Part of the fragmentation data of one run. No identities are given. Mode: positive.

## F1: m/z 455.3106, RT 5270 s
Vs (>50%): 455.3128 | M (5-20%): 373.0108 395.1894 437.3044 | W (<5%): 315.2054 325.1351 370.0408 371.0797 397.2124 438.3527

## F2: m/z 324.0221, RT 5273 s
Vs (>50%): 264.9861 | S (20-50%): 264.0023 | M (5-20%): 222.9758 238.9993

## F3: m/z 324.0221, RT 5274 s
Vs (>50%): 264.0174 265.0165 305.2288 306.2216 | S (20-50%): 179.9888 239.0962 266.1273 282.1604 307.1819 | M (5-20%): 178.9217

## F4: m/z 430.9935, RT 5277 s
Vs (>50%): 98.9836 104.9918 208.9526 311.2935 | S (20-50%): 210.9496 | M (5-20%): 266.9846 312.2974 320.9175 | W (<5%): 316.9263 343.0147

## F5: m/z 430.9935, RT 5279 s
Vs (>50%): 311.3257 320.9025 413.3123 | S (20-50%): 318.8969 348.9820 371.3220 373.1130 | M (5-20%): 105.0111 237.1163 312.2794

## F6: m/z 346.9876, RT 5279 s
Vs (>50%): 104.9918 | S (20-50%): 184.9851 286.9796 | M (5-20%): 95.0148 98.0415 126.0071 277.0276 329.1855

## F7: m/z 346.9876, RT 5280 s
Vs (>50%): 329.2278 | S (20-50%): 287.1704 | M (5-20%): 187.0539 259.2393 265.1422 289.2133 303.2562 304.3178 305.2262 330.2013

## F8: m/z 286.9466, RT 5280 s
Vs (>50%): 104.9918 | M (5-20%): 177.0668 | W (<5%): 205.0442

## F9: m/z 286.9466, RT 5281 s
Vs (>50%): 104.9134 | S (20-50%): 204.9387 226.9633 228.9402 269.1272 | M (5-20%): 225.1369 228.0614 245.1423 268.1164 270.1952

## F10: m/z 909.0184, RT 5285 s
Vs (>50%): 849.7244 850.9145 | S (20-50%): 607.6046 824.6439 848.8946 891.7223 | M (5-20%): 625.6642 627.7843 865.6171 890.8304

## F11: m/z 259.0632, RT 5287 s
Vs (>50%): 157.0148 217.0881 241.1247 | S (20-50%): 177.1083 199.1826 | M (5-20%): 123.0401 201.1752 203.1329 213.1732 240.1555

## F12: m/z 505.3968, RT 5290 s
Vs (>50%): 487.4171 | S (20-50%): 445.3219 488.5185 497.0720 | M (5-20%): 423.0814 446.2245 447.2688 448.2173 461.3387 496.3792

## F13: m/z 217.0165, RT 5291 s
Vs (>50%): 156.9923 173.0607 199.1108 | S (20-50%): 155.0098 | M (5-20%): 59.0406 129.0180 158.0158 175.0125 175.9484 198.1660

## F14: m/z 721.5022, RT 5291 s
Vs (>50%): 184.0728 | M (5-20%): 185.0765 224.8302 265.1417 278.8258 296.3572 316.8946 400.9937 679.2242 682.2233

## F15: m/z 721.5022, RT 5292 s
Vs (>50%): 661.4059 703.7026 | S (20-50%): 183.9977 636.5103 637.3154 639.3571 663.4183 678.2211 702.9081 704.7014

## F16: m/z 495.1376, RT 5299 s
Vs (>50%): 259.0639 | S (20-50%): 439.2018 | M (5-20%): 383.1389

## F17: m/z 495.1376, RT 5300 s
Vs (>50%): 259.0308 439.2167 | M (5-20%): 413.1071 435.4305 437.3432 477.4417 | W (<5%): 383.1903 410.1637 434.7844 476.4489

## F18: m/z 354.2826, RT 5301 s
Vs (>50%): 103.0179 175.0242 | S (20-50%): 336.2909 337.2448 | M (5-20%): 294.1734 296.2261 | W (<5%): 268.9713 271.9850 295.1132 318.3360

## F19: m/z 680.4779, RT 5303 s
Vs (>50%): 662.6100 663.5746 | S (20-50%): 595.3264 620.4749 622.6230 624.5236 | M (5-20%): 599.3027 621.4187 636.4028 644.7544

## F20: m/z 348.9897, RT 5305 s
Vs (>50%): 331.3602 | S (20-50%): 267.0081 289.1248 313.2531 | M (5-20%): 273.0970 291.1488 307.0919 321.3128 330.6570 332.2448

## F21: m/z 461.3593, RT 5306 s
Vs (>50%): 141.1092 155.0454 289.0927 303.1935 443.3587 | S (20-50%): 99.0697 307.2439 401.3577 403.1969 444.2825

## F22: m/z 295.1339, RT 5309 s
Vs (>50%): 277.1645 | S (20-50%): 235.0118 237.0244 | M (5-20%): 179.0480 221.0757 249.2480 251.1516 253.1592 259.2449 278.2221

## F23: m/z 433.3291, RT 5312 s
Vs (>50%): 268.9175 415.2395 433.3344 | S (20-50%): 126.9644 141.0230 275.0219 289.0535 320.8463 322.8785 416.2258

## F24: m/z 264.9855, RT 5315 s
Vs (>50%): 247.2180 | M (5-20%): 97.0993 149.0148 151.0289 177.1066 205.0865 207.0833 219.1849 229.0463 246.2030

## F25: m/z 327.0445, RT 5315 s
Vs (>50%): 266.9854 | S (20-50%): 224.9782 267.0089 | M (5-20%): 98.9837 223.9940 249.9734 266.0046 267.9923 | W (<5%): 163.0339 174.9915

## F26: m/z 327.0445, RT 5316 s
Vs (>50%): 267.0111 | S (20-50%): 251.0014 309.3120 | M (5-20%): 133.0646 197.1519 245.1065 253.2070 269.1903 285.1294 | W (<5%): 266.0721

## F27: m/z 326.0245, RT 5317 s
Vs (>50%): 266.9882 | S (20-50%): 266.0049 | M (5-20%): 224.9779 | W (<5%): 222.9929 223.9773 265.0040

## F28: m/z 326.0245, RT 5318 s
Vs (>50%): 265.9818 | S (20-50%): 267.1363 307.2500 308.2456 | M (5-20%): 193.1691 265.1057 268.1188 280.2776 290.2321 309.2495

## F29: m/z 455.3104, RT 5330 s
Vs (>50%): 455.3056 | M (5-20%): 373.0052 395.2500 437.3201 | W (<5%): 315.1088 325.2140 367.2303 371.1099 397.2314 438.3340

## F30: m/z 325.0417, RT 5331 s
Vs (>50%): 264.9983 307.2134 | S (20-50%): 265.9474 267.0663 | M (5-20%): 237.1585 243.0731 251.1767 279.2061 289.2653 306.2277

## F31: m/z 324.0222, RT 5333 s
Vs (>50%): 264.9861 | S (20-50%): 264.0023 | M (5-20%): 222.9757 238.9992

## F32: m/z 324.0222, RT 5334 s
Vs (>50%): 263.9952 264.9811 305.2268 306.1911 | S (20-50%): 238.9195 307.1754 | M (5-20%): 179.0276 209.1286 263.1831 266.0271

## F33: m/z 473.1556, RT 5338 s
Vs (>50%): 195.0356 237.0823 417.2172 | S (20-50%): 361.1552 | M (5-20%): 103.0747 104.9912 227.0436 296.9419 | W (<5%): 195.1001 320.9667

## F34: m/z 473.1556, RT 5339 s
Vs (>50%): 237.0652 417.3046 | S (20-50%): 455.3324 | M (5-20%): 194.9925 391.0713 413.2517 414.4156 415.3861 454.4619 456.3879

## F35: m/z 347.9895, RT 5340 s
Vs (>50%): 263.0693 330.2089 | S (20-50%): 205.0509 288.0815 329.2822 331.1811 | M (5-20%): 181.0868 259.1886 290.1513 306.1216

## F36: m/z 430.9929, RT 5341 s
Vs (>50%): 98.9835 104.9917 311.2935 | S (20-50%): 208.9521 210.9494 | M (5-20%): 312.2973 343.0168 | W (<5%): 316.9243 320.9167 364.8639

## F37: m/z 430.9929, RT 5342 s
Vs (>50%): 311.3005 318.9027 320.8971 349.0100 413.3142 | S (20-50%): 104.9790 312.2905 343.0316 371.2175 373.1123

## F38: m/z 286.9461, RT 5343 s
Vs (>50%): 104.9917 | S (20-50%): 177.0668 | M (5-20%): 205.0466 218.0280 | W (<5%): 97.0046 98.9836 133.1000 155.0684 204.0080 208.0328

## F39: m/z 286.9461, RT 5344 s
Vs (>50%): 104.9176 | S (20-50%): 205.0266 228.9215 269.1986 | M (5-20%): 155.0722 177.1269 227.0576 228.1060 243.1806 270.1508

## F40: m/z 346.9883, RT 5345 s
Vs (>50%): 104.9917 | S (20-50%): 286.9789 307.0150 | M (5-20%): 179.9632 225.0987 232.2779 258.9045 263.2264 263.9133 291.0649

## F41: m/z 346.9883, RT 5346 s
Vs (>50%): 287.1408 329.3180 | S (20-50%): 187.0573 265.0648 289.1548 | M (5-20%): 203.1032 285.2841 301.3301 304.1842 330.2778

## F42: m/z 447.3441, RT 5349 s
Vs (>50%): 141.0672 289.0946 | S (20-50%): 85.0500 307.2066 | M (5-20%): 99.0503 149.0246 429.3694 | W (<5%): 387.1893 430.3472 431.2469

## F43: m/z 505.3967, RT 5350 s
Vs (>50%): 487.4615 | S (20-50%): 423.1938 445.3204 447.3345 488.4360 497.0544 | M (5-20%): 419.9539 421.1218 431.2061 469.4694

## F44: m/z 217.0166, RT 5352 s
Vs (>50%): 156.9823 | S (20-50%): 155.0314 173.0720 199.0674 | M (5-20%): 115.1039 157.8474 175.0486 200.0331 | W (<5%): 161.0500 189.1416

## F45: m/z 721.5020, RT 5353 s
Vs (>50%): 661.4442 703.7016 704.6847 | S (20-50%): 184.0270 636.2797 637.0767 639.5086 659.6133 663.4741 702.8835

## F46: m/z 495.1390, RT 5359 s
Vs (>50%): 259.0641 | S (20-50%): 439.2018 | M (5-20%): 383.1399

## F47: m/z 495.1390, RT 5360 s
Vs (>50%): 258.9904 439.1821 | M (5-20%): 413.2048 435.2638 437.2805 476.3424 477.3636 | W (<5%): 383.1702 410.0063 459.4338

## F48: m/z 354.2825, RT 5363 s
Vs (>50%): 103.0130 | S (20-50%): 175.0295 336.2780 337.2059 | M (5-20%): 222.1166 294.2720 | W (<5%): 267.1417 269.0885 272.0290 295.1871

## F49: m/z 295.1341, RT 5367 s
Vs (>50%): 277.2088 | S (20-50%): 235.0747 237.1368 | M (5-20%): 179.1010 221.1342 249.2346 253.1560 259.3049 276.2292 278.2171

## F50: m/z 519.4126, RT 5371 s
Vs (>50%): 501.5774 | S (20-50%): 459.4207 461.3338 | M (5-20%): 434.0522 437.2903 445.3921 460.2854 462.3230 475.2951 502.4429

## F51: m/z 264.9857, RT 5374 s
Vs (>50%): 222.9758 264.9860 | S (20-50%): 223.9773 | M (5-20%): 221.9919 | W (<5%): 224.9779 247.2412 247.9709

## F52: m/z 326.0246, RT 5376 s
Vs (>50%): 224.9781 266.9858 | S (20-50%): 223.9940 | M (5-20%): 98.9836 249.9735 266.0048 267.0102 267.9922 | W (<5%): 163.0342 233.0353

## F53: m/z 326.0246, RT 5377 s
Vs (>50%): 266.9580 | S (20-50%): 250.9269 309.1662 | M (5-20%): 132.9978 197.1347 244.9614 253.1085 285.1285 308.2706 310.2143

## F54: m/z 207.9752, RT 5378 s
Vs (>50%): 166.0317 189.1960 190.2400 191.1125 | S (20-50%): 150.0604 151.1089 165.0152 167.0105 | M (5-20%): 124.1387 125.0738

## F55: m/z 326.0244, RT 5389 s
Vs (>50%): 266.9884 | S (20-50%): 266.0050 | M (5-20%): 224.9781 | W (<5%): 222.9933 223.9775

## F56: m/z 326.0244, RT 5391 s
Vs (>50%): 265.9613 | S (20-50%): 266.9846 307.2234 308.1849 | M (5-20%): 241.0982 263.1306 265.0493 268.0819 309.1983 | W (<5%): 284.1102

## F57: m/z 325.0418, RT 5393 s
Vs (>50%): 265.0073 307.1942 | S (20-50%): 265.9667 267.0902 | M (5-20%): 122.9894 193.1139 243.0125 264.2142 283.1343 306.2655

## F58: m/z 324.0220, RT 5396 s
Vs (>50%): 265.0233 305.1977 306.2267 | S (20-50%): 238.9748 264.0456 266.0365 307.0746 | M (5-20%): 178.9558 281.1075 282.1397

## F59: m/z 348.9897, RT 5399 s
Vs (>50%): 289.0918 331.2527 | S (20-50%): 267.0455 291.1021 330.0636 | M (5-20%): 179.1478 233.1155 261.1669 307.1306 321.3072

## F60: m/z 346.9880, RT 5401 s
Vs (>50%): 329.2106 | S (20-50%): 186.9202 287.1723 289.0515 305.1652 | M (5-20%): 163.0162 193.1394 264.9528 303.2417 311.2682

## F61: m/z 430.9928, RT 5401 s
Vs (>50%): 98.9836 104.9917 311.2931 | S (20-50%): 208.9524 | M (5-20%): 210.9494 312.2951 318.9183 320.9183 343.0142 | W (<5%): 364.8679

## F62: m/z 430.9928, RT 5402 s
Vs (>50%): 311.2831 318.9027 320.8838 349.0104 413.3643 | S (20-50%): 312.3116 371.1942 373.0431 | M (5-20%): 104.9631 412.3633

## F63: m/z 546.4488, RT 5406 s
Vs (>50%): 529.3909 | S (20-50%): 447.3300 528.4102 | M (5-20%): 461.0197 465.1399 486.2972 487.2448 488.2823 502.2732 511.3872

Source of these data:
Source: Homo sapiens
MS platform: LTQ Orbitrap Velos
Preparation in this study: MPLEx chloroform/methanol extraction; lipid (organic) phase dried and analysed by LC-MS/MS in positive mode on an LTQ Orbitrap Velos.
Sample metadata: treatment: mock infection; method: lipidomics, positive mode; material: Calu-3 2B4 cells; time: 7 hours
Dataset: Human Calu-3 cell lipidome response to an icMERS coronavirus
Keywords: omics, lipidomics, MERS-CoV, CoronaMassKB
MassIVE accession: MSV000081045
